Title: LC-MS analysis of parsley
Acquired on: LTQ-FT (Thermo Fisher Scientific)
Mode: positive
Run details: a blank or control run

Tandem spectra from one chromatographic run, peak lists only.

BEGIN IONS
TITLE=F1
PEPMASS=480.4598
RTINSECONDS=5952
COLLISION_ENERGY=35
462.3044 100
463.2922 41
422.2872 39
393.3618 31
423.3029 31
419.4316 26
420.1327 25
403.1507 22
307.0101 20
337.3260 17
390.2139 17
381.2711 15
435.1449 15
380.0486 14
END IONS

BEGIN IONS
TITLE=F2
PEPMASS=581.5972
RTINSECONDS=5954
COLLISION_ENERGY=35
563.4462 100
435.3994 49
521.4601 40
451.4149 31
545.4672 24
325.1717 21
564.4661 20
423.8809 19
523.1784 18
392.9983 18
279.1545 17
493.5103 15
421.4700 13
535.4500 13
END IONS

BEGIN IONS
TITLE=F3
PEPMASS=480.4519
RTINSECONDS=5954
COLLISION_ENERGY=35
462.5289 100
463.3913 72
445.0278 49
422.3144 40
392.2991 32
421.3462 30
423.1819 28
393.3653 23
373.4272 18
264.9555 16
167.0014 16
281.3330 15
376.1543 14
396.4743 13
END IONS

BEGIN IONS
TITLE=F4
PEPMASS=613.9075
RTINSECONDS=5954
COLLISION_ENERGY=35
595.1390 100
596.2241 81
597.3742 65
553.2769 50
555.6118 42
307.0642 39
483.3226 37
577.4718 37
585.5504 32
564.3437 31
586.4639 29
383.2169 29
251.2754 28
353.1589 28
END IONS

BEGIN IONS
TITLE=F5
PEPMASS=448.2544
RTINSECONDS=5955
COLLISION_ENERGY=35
430.5294 100
360.1677 38
390.3971 36
385.3921 23
358.1357 21
404.2358 17
307.2161 16
405.4639 15
304.1739 15
431.6745 14
406.3545 13
387.3657 12
374.2058 11
234.2453 11
END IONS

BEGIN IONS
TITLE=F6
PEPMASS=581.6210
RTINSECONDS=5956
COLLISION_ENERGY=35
563.3196 100
435.4672 62
521.3555 62
451.2562 43
564.1501 35
545.5043 34
507.2933 32
419.4682 26
407.2604 25
337.2170 24
423.3953 23
353.2454 23
535.1332 22
449.2682 22
END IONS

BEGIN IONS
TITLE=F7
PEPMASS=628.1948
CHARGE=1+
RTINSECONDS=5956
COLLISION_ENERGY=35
609.5242 100
610.2764 93
523.2286 46
267.1421 44
375.3152 44
547.4189 42
582.6918 41
497.3860 41
611.1577 40
593.2626 40
438.3735 38
522.0786 36
458.4670 33
455.3901 32
END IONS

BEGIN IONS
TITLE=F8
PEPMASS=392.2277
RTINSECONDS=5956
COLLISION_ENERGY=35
374.2214 100
331.3842 39
375.1983 29
377.2659 25
327.0782 24
260.2083 23
364.2825 21
328.9919 20
336.6923 19
148.9533 16
151.0279 15
334.1906 14
373.1721 13
356.1766 12
END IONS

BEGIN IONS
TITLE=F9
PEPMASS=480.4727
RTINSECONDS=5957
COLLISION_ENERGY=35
462.4168 100
420.3017 99
463.4245 97
423.2878 73
421.2346 48
393.3103 37
419.3410 35
444.6828 34
425.4892 30
277.9490 29
336.7718 29
435.1167 27
422.1502 26
181.1298 25
END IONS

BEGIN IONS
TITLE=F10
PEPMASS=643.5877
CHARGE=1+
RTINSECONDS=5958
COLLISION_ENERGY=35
625.4493 100
497.5967 40
513.1569 28
471.3552 27
455.2413 26
555.3016 25
495.4843 20
599.5546 18
377.1426 18
355.0668 17
586.0273 17
453.1238 17
597.4135 16
439.1885 16
END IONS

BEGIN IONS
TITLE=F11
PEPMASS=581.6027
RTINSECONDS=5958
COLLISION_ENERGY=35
563.3653 100
521.3804 41
463.3145 38
365.3884 35
435.3726 35
393.1998 33
545.4453 30
564.3205 25
381.2441 23
309.2007 22
493.4034 22
465.2661 21
492.1234 19
353.4326 19
END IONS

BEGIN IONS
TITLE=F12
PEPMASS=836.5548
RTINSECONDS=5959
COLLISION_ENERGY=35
313.3690 100
575.5300 99
337.2072 72
539.2917 50
818.7223 18
573.7906 16
776.7505 14
588.8196 13
593.3032 12
783.5237 12
800.3403 10
775.9715 10
504.3629 10
479.4724 9
END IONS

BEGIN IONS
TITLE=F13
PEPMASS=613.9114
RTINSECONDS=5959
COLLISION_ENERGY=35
595.4683 100
596.5353 74
577.4838 43
553.5075 28
423.3594 26
597.5383 23
341.4042 23
557.6685 22
369.3917 21
441.0977 18
497.1344 18
195.0858 18
293.3298 17
392.3538 17
END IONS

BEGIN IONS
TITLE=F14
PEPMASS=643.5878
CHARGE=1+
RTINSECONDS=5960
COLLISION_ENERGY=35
625.5291 100
597.4342 47
511.1346 41
583.3383 35
383.1397 33
323.1958 31
255.0103 31
555.4399 28
362.4418 28
592.1981 24
497.4463 21
576.5025 21
626.2885 20
594.3427 19
END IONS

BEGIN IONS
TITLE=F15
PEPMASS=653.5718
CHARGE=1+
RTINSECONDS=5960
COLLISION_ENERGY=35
635.7114 100
383.3597 90
635.0086 55
389.1708 32
636.8448 27
593.5995 27
323.1448 23
401.2770 22
393.3107 19
218.9609 19
521.0247 18
423.3813 18
451.6891 15
369.1981 15
END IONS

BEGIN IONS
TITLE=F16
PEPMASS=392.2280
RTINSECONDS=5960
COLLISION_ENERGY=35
374.3024 100
357.3815 48
332.2654 30
334.1228 28
180.9711 22
330.3995 19
166.9240 14
346.3918 14
122.8424 13
314.9886 13
360.9060 11
375.1261 10
195.0586 9
269.1186 9
END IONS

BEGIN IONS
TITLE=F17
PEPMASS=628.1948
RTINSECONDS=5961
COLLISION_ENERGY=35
610.3707 100
609.3860 38
392.9910 32
592.4406 31
374.9667 31
375.8893 21
591.2199 20
553.0152 19
496.3796 19
389.7059 18
370.8630 17
222.9653 17
593.2739 16
486.9727 16
END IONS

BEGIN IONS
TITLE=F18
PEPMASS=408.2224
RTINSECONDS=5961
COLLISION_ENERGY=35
390.2594 100
389.2575 13
347.4028 11
349.1520 10
362.2602 9
320.1901 8
348.2304 7
332.7617 7
334.1328 7
393.4433 6
294.2910 6
351.3348 6
391.2373 5
372.4313 5
END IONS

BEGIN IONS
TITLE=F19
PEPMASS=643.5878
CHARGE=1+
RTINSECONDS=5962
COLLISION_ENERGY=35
625.4240 100
626.4543 31
583.3431 24
267.2586 20
585.3331 19
399.3613 19
499.1816 18
355.0114 18
437.4672 16
616.2079 16
539.4775 16
463.2971 16
511.0071 15
494.3765 14
END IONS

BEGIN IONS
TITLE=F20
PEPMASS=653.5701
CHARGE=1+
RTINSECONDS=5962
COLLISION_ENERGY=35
635.6131 100
383.3665 77
401.2925 31
389.4290 28
593.2392 24
407.2796 21
327.3222 19
617.5023 18
465.3228 18
363.3104 18
467.1987 17
229.0308 16
435.1917 16
386.9337 15
END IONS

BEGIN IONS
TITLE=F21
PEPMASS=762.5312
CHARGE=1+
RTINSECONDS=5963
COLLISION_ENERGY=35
745.6017 100
703.6547 92
744.8923 70
675.4617 65
413.4551 53
689.1946 51
703.0247 49
710.6689 48
517.4066 46
717.3575 37
481.0093 36
367.2692 36
477.5182 35
611.4387 30
END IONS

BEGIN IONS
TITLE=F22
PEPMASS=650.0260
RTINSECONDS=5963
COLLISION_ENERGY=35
631.3030 100
589.4366 61
632.4450 33
591.5218 32
593.4605 30
613.4355 21
533.3216 13
473.3523 13
547.0601 11
419.4235 11
519.4985 9
578.0623 9
329.2815 9
353.3431 9
END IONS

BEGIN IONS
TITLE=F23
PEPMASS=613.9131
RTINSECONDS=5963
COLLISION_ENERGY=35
595.4250 100
596.2617 71
577.9271 49
554.7294 42
597.3140 34
293.2257 27
560.3704 26
367.3474 24
525.4272 23
439.1938 22
469.3890 22
237.1332 21
352.0994 21
309.0235 20
END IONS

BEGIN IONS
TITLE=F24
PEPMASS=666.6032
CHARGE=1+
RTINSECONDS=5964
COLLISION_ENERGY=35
648.3725 100
649.2916 34
311.2491 34
579.2514 21
609.7145 19
589.6376 17
621.3499 16
493.5731 14
606.5170 14
306.9256 13
595.4556 12
631.4253 11
547.2501 11
506.2963 11
END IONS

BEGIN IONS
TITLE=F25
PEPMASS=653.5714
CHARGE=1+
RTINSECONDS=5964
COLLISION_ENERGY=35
635.4194 100
383.2715 48
401.3583 36
355.3733 21
566.4736 19
533.4219 19
371.1553 18
342.2303 18
451.2335 18
425.0904 18
219.1019 17
493.4100 16
333.2977 16
365.2367 16
END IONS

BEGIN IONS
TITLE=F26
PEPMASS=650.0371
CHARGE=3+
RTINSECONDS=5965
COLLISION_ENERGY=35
631.3259 100
589.5230 85
613.4921 55
593.4153 44
594.2559 36
463.2597 35
632.0703 29
591.5804 28
632.6812 27
519.4811 27
605.6497 27
575.5771 26
377.5818 23
592.4573 22
END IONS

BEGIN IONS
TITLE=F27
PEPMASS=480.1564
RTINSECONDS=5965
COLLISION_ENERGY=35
461.2552 100
462.3384 92
421.2736 65
237.2626 33
420.3785 24
444.2768 23
333.0887 20
433.6620 17
425.3810 16
424.0457 16
336.0987 16
347.4288 15
312.2730 14
450.7621 14
END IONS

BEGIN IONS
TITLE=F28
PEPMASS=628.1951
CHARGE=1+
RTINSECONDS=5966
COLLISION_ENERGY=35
610.3755 100
593.3724 65
609.4797 64
355.1223 45
373.3359 42
207.1488 40
270.1495 32
375.3530 32
374.3384 31
365.3466 31
554.6309 29
582.1833 28
427.0715 28
550.3802 26
END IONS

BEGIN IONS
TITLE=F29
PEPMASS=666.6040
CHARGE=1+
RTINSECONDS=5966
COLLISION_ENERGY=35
648.0776 100
649.2626 44
613.4806 37
592.5273 34
606.6205 27
631.3795 23
610.3466 19
649.9493 18
564.5655 17
579.5794 17
617.4148 17
409.3381 17
620.7224 16
604.2640 16
END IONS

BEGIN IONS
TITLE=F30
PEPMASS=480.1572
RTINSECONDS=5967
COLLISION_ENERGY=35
380.1681 100
308.3372 50
427.0286 44
362.3762 43
263.1439 35
443.3852 30
437.3605 29
438.3362 27
422.4782 26
322.1976 25
421.3118 23
435.2020 23
358.2435 22
423.3001 22
END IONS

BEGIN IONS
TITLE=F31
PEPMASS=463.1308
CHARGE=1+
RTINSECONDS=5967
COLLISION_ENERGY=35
445.4415 100
405.2693 61
444.3924 59
295.2202 32
208.1758 31
403.3213 30
193.8866 29
375.2746 29
401.3371 28
207.0603 28
419.2421 22
193.0042 20
404.2256 19
293.2339 17
END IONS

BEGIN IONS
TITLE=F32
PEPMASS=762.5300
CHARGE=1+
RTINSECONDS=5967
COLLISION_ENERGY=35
703.4810 100
745.3367 76
565.6425 23
689.2224 23
719.1836 23
309.3101 16
685.8500 16
579.2921 15
333.3011 14
591.5116 14
590.5266 13
615.5492 13
617.2641 12
575.4717 12
END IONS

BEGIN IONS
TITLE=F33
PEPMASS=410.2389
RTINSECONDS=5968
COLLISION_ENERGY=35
392.3578 100
374.1053 22
348.3589 19
374.7325 16
364.1900 16
267.9091 13
321.3050 11
351.3437 11
280.0393 11
266.8884 10
330.2024 10
196.1239 10
309.2892 9
349.0287 9
END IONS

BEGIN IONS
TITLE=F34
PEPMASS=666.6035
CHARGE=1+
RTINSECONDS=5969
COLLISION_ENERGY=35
648.5501 100
649.4351 25
606.6634 18
605.0939 17
531.4515 16
635.7003 15
634.6415 15
650.4942 14
436.6530 14
620.7088 12
489.4447 12
580.3806 10
510.0095 10
631.3019 10
END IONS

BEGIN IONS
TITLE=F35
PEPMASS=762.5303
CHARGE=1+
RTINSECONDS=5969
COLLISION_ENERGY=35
744.9435 100
462.3476 32
456.8120 31
743.3936 28
709.8181 26
464.1473 24
559.3781 24
708.6027 22
674.4790 17
256.3051 16
545.6865 16
697.5009 16
281.9171 15
587.3260 14
END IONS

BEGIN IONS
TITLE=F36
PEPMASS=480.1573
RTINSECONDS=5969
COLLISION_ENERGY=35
461.4069 100
462.3826 74
419.4926 54
420.2225 23
377.2745 17
237.0772 15
434.8029 13
433.1790 13
448.3026 13
175.0997 13
392.6992 11
438.1843 11
239.2469 10
335.7342 9
END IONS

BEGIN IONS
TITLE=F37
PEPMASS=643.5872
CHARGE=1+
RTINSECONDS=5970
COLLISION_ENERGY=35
627.3340 100
608.8362 31
626.1454 31
591.4740 16
459.4307 16
584.3603 13
597.9803 12
535.5247 11
499.2949 11
601.5825 11
372.1545 11
573.2125 10
604.4024 10
205.0440 10
END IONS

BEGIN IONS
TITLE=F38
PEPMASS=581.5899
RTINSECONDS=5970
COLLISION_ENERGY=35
563.3699 100
435.3030 56
521.4112 36
393.2220 30
545.2875 26
523.4492 24
423.2249 24
493.2678 20
353.3666 20
465.2620 19
564.2054 18
407.3906 17
337.2939 16
546.3487 16
END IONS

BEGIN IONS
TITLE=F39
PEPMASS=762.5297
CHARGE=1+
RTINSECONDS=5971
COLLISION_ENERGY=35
744.1459 100
590.5557 43
417.2648 43
726.2870 34
482.1187 29
703.3646 25
710.9436 24
613.4538 23
647.6644 21
442.7819 20
574.3957 19
267.8694 19
511.8312 17
507.4466 17
END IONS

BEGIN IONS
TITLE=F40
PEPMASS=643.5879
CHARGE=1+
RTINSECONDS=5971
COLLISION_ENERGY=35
626.7315 100
557.4520 20
609.2158 17
556.4031 15
586.5016 15
627.5373 14
447.1436 14
267.1968 13
501.3892 12
560.7435 11
459.3257 11
587.2116 11
436.2171 11
531.3508 10
END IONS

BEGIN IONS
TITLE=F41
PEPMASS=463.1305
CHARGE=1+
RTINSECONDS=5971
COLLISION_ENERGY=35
445.3462 100
444.4517 50
405.3230 46
403.3826 24
208.0374 21
379.2335 20
209.0944 16
361.2286 14
375.4061 13
194.0149 12
417.0479 12
332.9979 10
210.1327 9
307.0865 9
END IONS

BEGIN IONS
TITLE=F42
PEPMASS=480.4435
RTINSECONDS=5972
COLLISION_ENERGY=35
462.3106 100
463.1744 21
203.0255 18
379.1009 16
406.4641 14
363.3913 12
432.2293 12
293.2144 11
421.7650 11
392.0578 11
420.8194 10
325.3560 9
450.0477 9
264.0038 9
END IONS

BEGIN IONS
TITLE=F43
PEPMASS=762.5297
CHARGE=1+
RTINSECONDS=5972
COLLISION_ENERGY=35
705.6009 100
745.3906 100
719.5934 84
727.4232 62
415.4417 50
703.0565 45
503.1429 42
747.6981 40
517.5428 39
604.4963 37
575.2418 36
553.6357 33
467.4837 33
507.5611 32
END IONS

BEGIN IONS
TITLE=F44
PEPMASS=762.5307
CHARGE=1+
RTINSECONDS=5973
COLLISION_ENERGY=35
744.1798 100
744.8204 94
702.3996 83
490.7741 44
745.6666 39
704.4699 38
629.6805 37
658.4106 32
620.4201 31
505.6600 29
726.8015 27
377.2654 25
648.7258 24
714.4669 23
END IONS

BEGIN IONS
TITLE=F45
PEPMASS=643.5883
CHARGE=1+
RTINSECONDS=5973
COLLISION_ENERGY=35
626.7062 100
627.5351 73
609.3163 37
507.3716 24
605.2240 23
469.3746 18
496.2941 17
503.3027 17
416.7499 17
450.4076 16
582.8345 16
436.2993 16
572.9722 16
315.2856 15
END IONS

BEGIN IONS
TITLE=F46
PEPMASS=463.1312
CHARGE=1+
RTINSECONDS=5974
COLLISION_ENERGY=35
445.4390 100
405.4502 54
444.4365 37
404.8068 35
431.6642 23
402.9659 23
206.9973 19
193.0244 16
419.2705 15
348.9271 14
302.2816 14
389.3046 14
347.3912 13
374.8163 12
END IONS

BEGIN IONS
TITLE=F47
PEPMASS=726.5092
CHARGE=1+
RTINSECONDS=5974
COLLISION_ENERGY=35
597.4644 100
708.5075 52
709.1344 40
707.7778 26
568.5921 23
666.3909 20
610.4559 14
521.3792 13
455.8397 11
691.4915 11
608.3973 10
373.3758 10
650.2354 10
396.3443 10
END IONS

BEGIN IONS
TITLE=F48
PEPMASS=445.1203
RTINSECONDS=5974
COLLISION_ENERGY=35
427.3526 100
429.1148 92
341.1246 31
372.2577 28
357.3055 15
323.1498 13
192.9200 13
301.0917 13
409.3028 12
395.2438 11
370.9902 11
333.0192 10
256.8738 10
408.3011 10
END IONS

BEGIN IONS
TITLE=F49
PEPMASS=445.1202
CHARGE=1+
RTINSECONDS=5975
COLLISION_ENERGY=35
429.0150 100
427.2878 73
341.0693 29
255.1384 28
239.2037 24
331.2495 23
401.3581 21
389.1651 16
387.1945 14
371.3987 14
332.1246 13
417.2086 13
312.7469 12
163.0115 11
END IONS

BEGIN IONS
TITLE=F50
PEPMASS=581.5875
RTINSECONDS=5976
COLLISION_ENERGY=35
563.4009 100
521.3112 44
507.3412 25
545.2901 18
409.2401 17
435.3804 16
493.2045 14
208.9297 11
523.3140 10
519.4398 10
405.4518 10
467.3387 10
546.2529 10
337.3644 10
END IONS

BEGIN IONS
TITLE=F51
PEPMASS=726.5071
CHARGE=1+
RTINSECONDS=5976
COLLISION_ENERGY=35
597.5076 100
708.2830 49
709.1115 33
691.2719 25
481.3886 18
594.6073 17
394.9813 17
448.2428 16
707.0278 15
615.7216 14
667.4528 14
523.7863 13
386.9763 13
453.0092 13
END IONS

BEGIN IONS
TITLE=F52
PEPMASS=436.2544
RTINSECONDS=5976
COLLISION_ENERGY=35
418.2447 100
417.4253 55
377.2339 41
376.4450 35
393.0804 25
321.2795 21
362.3891 21
419.1781 20
151.1622 19
390.4205 17
391.2494 17
327.0706 16
385.4110 11
293.0878 10
END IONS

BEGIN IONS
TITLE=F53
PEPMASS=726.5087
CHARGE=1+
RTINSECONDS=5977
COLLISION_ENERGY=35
709.3046 100
597.6386 97
708.1093 50
596.9685 36
695.2851 34
664.4615 22
691.0134 22
453.5252 20
649.3052 19
691.6389 19
570.6022 16
657.3593 15
595.0530 15
682.5519 14
END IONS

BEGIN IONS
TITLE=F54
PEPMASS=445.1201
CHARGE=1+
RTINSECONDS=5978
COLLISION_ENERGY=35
426.8038 100
429.0659 72
427.4044 46
371.2105 34
385.0259 32
313.2136 28
401.0428 25
304.9209 23
428.3731 23
341.1327 20
209.0046 20
372.1534 17
417.7207 16
279.7759 15
END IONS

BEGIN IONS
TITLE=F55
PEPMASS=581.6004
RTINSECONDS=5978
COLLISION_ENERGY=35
563.1702 100
521.3853 51
564.1313 36
435.2039 28
477.3507 25
443.5092 25
451.1746 24
367.3026 23
393.1176 23
463.5471 23
433.3915 22
335.1199 22
351.2125 21
353.1441 20
END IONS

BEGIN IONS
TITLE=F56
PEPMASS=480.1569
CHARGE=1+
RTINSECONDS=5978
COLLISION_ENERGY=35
463.4619 100
421.2586 81
422.7629 43
307.2079 34
309.0861 29
363.3664 23
180.9382 20
407.4414 16
381.0227 16
445.3757 14
393.1150 13
439.8101 13
321.3562 13
367.4420 13
END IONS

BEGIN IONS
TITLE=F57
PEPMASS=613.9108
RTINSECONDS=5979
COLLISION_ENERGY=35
595.3189 100
525.4860 40
596.4239 38
423.2655 27
578.3279 27
365.2151 26
440.7916 24
424.4473 24
597.2922 24
522.3373 23
485.5151 23
309.0850 23
553.2560 22
566.9102 19
END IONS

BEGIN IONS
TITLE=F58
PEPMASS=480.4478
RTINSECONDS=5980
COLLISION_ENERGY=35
462.3048 100
444.8882 42
464.8332 37
463.3750 36
419.2262 34
311.1282 29
344.3791 28
205.8284 27
257.2359 24
262.1837 23
423.2303 22
323.2289 21
421.1361 21
362.3647 19
END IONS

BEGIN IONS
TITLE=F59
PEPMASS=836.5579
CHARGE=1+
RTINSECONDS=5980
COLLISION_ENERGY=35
313.2673 100
575.3513 67
337.3294 55
539.4188 45
563.1369 27
801.4485 19
819.4893 14
818.5878 13
354.9703 13
776.6941 10
337.9772 10
749.5988 10
746.5526 10
706.0320 9
END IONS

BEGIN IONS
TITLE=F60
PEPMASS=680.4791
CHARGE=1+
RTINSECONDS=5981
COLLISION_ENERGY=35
662.6299 100
661.9500 89
617.1311 42
635.3080 36
644.4344 35
637.3627 34
645.7126 29
458.5109 29
620.5299 27
592.1846 24
613.0987 22
565.3951 20
505.3173 19
634.0856 16
END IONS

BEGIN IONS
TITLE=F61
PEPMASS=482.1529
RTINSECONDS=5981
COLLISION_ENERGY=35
463.3848 100
464.3763 43
401.4323 21
422.2431 16
423.2314 15
445.2665 15
268.2430 15
250.9331 14
424.3822 12
436.3979 9
465.2579 8
192.1945 8
407.4322 8
408.3802 7
END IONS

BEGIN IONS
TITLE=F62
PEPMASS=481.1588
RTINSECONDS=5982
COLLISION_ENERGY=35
463.3773 100
462.2941 60
420.8769 33
295.2248 32
423.4664 28
323.2445 28
440.0525 20
437.1931 19
293.1334 17
237.2090 16
393.2108 16
363.1100 15
251.1332 14
281.1985 13
END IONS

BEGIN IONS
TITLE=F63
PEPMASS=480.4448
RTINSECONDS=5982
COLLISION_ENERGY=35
462.3441 100
463.2901 75
379.1457 47
435.2360 43
420.4583 42
437.1393 34
405.9900 31
256.1948 27
393.3035 25
418.7238 25
430.2620 20
350.1913 20
421.2071 19
422.3248 19
END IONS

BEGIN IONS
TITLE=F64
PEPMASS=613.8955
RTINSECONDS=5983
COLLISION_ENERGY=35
595.3801 100
596.1357 78
597.2686 50
553.3745 47
441.1879 42
409.1470 34
307.2783 33
309.2059 32
578.0392 32
438.8387 27
483.4310 27
341.3532 22
367.1198 22
570.5247 21
END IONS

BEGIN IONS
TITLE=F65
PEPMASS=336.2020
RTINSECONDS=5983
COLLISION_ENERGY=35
318.1996 100
319.0062 93
122.9838 77
300.8535 56
115.0243 24
295.1005 22
261.0977 19
247.8829 18
251.2008 18
294.1131 17
188.9249 14
208.9606 14
299.8990 14
242.7344 13
END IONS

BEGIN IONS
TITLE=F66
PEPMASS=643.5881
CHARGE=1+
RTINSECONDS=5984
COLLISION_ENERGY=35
625.4326 100
555.3713 71
585.4518 53
513.0524 44
626.2927 43
599.5927 39
372.2086 34
348.8236 34
483.4668 28
453.3572 26
371.0443 26
608.1181 24
567.1461 24
441.0893 21
END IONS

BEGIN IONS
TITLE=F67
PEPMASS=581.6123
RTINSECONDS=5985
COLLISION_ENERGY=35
563.3588 100
493.1243 26
507.2740 25
564.5412 20
435.3888 20
523.2550 20
407.1992 19
521.2945 17
477.4177 15
505.7709 15
325.3638 15
451.2115 15
449.2646 14
545.4820 14
END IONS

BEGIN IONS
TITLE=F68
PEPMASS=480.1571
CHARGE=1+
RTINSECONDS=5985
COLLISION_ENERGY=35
463.4304 100
423.2560 60
393.2431 47
349.2081 36
435.0277 26
420.8135 23
235.2677 23
293.0276 19
351.3787 17
421.6716 16
437.3241 15
181.0332 13
254.8898 13
362.8814 12
END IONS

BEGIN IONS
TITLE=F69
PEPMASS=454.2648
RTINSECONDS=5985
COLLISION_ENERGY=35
436.4828 100
437.1785 56
394.4487 49
366.3020 40
283.2133 27
378.0443 27
321.3796 25
267.9266 23
396.2770 21
407.9077 21
295.3215 20
298.2571 20
308.1099 19
254.0656 19
END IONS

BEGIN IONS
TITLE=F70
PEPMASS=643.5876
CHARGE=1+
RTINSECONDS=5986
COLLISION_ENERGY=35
625.3488 100
555.5444 62
591.3658 33
235.2240 31
608.0206 30
543.4938 29
267.2556 27
445.6627 26
369.3452 26
571.6992 25
497.1777 23
193.0989 22
362.2015 22
425.4387 22
END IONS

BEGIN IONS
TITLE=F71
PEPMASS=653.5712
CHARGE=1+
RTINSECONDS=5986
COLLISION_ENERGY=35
635.3431 100
383.2672 68
389.0986 34
214.9389 32
593.3186 31
369.3043 27
186.9736 27
313.1615 23
201.1704 21
635.9874 20
401.4816 19
467.2177 18
371.3533 18
280.8666 17
END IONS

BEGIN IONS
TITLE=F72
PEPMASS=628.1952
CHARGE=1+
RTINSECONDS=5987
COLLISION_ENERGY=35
610.6484 100
609.8336 98
374.4608 71
375.2579 71
592.9548 66
497.4236 59
595.3669 48
596.6064 45
355.1490 38
435.4768 37
592.0483 31
430.4033 31
565.5217 29
429.3069 28
END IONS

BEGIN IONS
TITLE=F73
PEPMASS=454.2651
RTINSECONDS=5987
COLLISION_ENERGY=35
436.3216 100
367.1574 22
339.3179 22
251.1466 16
353.9756 15
345.2274 13
426.4945 11
380.9276 10
253.2714 10
368.4491 9
278.1873 9
396.1253 9
363.3120 9
395.3276 8
END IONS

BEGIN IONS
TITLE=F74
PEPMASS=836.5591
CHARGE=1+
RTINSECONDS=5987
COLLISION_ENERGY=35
313.2198 100
539.2488 94
575.4483 91
337.3289 42
563.2576 32
801.2420 27
776.4714 18
818.6865 12
747.3727 6
520.0991 6
644.4064 6
408.1969 5
621.2112 5
804.9840 5
END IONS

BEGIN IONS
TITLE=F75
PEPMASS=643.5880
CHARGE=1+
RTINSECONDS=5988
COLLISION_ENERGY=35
625.2264 100
626.3391 39
585.5065 31
599.4488 25
608.8511 18
555.3024 17
369.2087 16
297.2307 16
463.3322 16
411.2121 14
453.3484 14
587.5209 14
383.9442 12
525.3408 12
END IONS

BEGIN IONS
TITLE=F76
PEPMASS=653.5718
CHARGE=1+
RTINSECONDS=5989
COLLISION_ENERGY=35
635.4608 100
383.3295 60
401.1615 29
439.4601 18
521.2553 17
593.1795 16
389.1653 15
232.9991 14
355.3964 11
361.3832 11
579.2960 11
523.2805 10
215.1565 10
459.2786 9
END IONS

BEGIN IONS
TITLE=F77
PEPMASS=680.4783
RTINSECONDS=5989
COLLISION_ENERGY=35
662.4664 100
645.5993 27
576.5527 15
620.5444 15
663.2975 14
505.0768 14
634.6431 14
419.2230 13
478.5235 12
553.5477 12
531.6149 10
406.8996 10
265.9404 9
622.7941 9
END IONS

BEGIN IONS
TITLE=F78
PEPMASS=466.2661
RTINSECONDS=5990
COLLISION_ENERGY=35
447.3543 100
448.3247 77
391.7223 39
406.2052 37
420.4682 29
407.3449 28
268.3377 26
294.1308 23
194.0874 21
352.3322 21
449.1429 21
451.6586 19
410.2054 17
419.3580 16
END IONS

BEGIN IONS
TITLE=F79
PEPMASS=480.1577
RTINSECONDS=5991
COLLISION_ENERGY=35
461.3753 100
462.3398 46
419.4155 23
291.1279 17
351.0263 14
421.2876 14
206.1438 13
321.3896 11
184.0941 11
150.8418 10
420.3498 9
364.2544 9
436.2871 8
351.9721 7
END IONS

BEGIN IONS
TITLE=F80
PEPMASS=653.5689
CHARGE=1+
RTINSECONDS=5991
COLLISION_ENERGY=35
635.3687 100
383.2825 85
355.3754 43
593.5878 24
401.4796 24
369.0714 24
309.2447 23
463.3100 20
400.7950 20
201.1277 18
501.2996 17
297.3647 16
523.2343 15
323.2354 14
END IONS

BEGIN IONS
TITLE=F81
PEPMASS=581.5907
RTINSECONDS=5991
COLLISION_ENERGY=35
563.3050 100
535.2847 43
521.2910 34
546.1282 27
353.3853 27
335.4009 24
564.1872 24
537.4319 22
519.7858 20
319.2408 19
493.2600 17
405.1390 16
465.2106 16
409.4532 15
END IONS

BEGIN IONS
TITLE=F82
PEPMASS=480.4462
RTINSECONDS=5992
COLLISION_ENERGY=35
462.2862 100
463.4875 54
336.2709 32
423.2298 32
389.2764 31
362.2334 29
378.3992 28
420.0829 26
223.0726 26
452.2303 25
422.4319 24
374.3063 22
434.2293 22
227.1422 22
END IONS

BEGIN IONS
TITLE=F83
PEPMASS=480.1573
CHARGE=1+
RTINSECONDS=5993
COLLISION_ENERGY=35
461.2728 100
462.4370 98
421.2619 67
443.2874 39
419.2632 37
422.2902 36
420.3673 34
463.4818 25
364.4357 24
192.9673 21
336.4072 17
324.3969 16
249.2868 16
361.0577 16
END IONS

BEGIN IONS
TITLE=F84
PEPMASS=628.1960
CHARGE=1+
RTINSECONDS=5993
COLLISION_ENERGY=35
610.7156 100
609.6288 90
592.5560 70
596.2542 33
591.8812 32
375.1352 28
512.8890 27
438.2014 26
578.7363 25
347.3046 25
593.4365 25
283.2851 24
567.4922 21
222.9693 19
END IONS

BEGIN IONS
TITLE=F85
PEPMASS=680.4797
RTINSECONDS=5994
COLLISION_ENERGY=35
662.4666 100
663.6301 39
633.6796 32
562.4103 20
392.3728 18
651.8260 18
620.5101 17
445.6597 17
506.0866 16
631.5220 16
413.3038 15
478.4442 15
250.2952 13
644.5634 13
END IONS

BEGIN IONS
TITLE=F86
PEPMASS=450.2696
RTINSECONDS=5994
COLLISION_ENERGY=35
432.2143 100
392.3487 39
389.9564 35
404.4893 23
391.4381 20
406.6975 20
354.8193 19
223.1689 17
441.9341 16
334.3814 15
383.1455 12
362.8988 10
401.4001 10
196.0314 10
END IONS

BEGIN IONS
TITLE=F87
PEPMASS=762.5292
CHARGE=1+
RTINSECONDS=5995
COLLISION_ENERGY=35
702.3712 100
744.6570 64
700.6905 62
703.6630 59
726.9341 59
688.7142 52
716.0821 50
532.1954 48
507.3298 42
457.1759 42
611.9216 41
586.4584 40
489.2765 38
687.8336 38
END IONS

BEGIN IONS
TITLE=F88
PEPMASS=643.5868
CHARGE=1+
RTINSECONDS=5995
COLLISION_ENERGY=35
626.4368 100
627.3027 75
608.7048 67
600.2463 32
601.5181 29
592.8857 23
584.6406 22
371.1567 22
321.3515 20
598.5568 20
572.4464 19
319.3160 18
392.2930 17
365.3912 16
END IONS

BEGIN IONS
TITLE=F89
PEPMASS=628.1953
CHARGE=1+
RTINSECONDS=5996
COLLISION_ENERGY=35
610.6752 100
375.2200 51
374.2669 27
609.6293 27
376.6731 25
591.3077 24
563.4050 18
382.3260 18
437.4686 17
566.7170 16
515.5101 16
539.3454 15
546.8564 15
553.2582 15
END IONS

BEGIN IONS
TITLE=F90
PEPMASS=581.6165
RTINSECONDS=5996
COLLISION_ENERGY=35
563.3460 100
521.4180 27
523.4544 26
489.4595 18
407.3196 18
545.4361 17
409.3536 17
337.1488 16
564.4272 15
479.5274 15
419.3303 14
507.6918 14
423.3000 12
349.0898 11
END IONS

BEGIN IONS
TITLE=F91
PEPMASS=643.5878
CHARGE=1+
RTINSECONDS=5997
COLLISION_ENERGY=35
625.9428 100
609.1500 71
626.7759 70
587.6613 54
363.3021 36
439.1569 31
503.5150 29
459.1275 29
306.8354 26
339.0576 25
497.4532 24
398.7169 21
557.6524 21
591.2534 20
END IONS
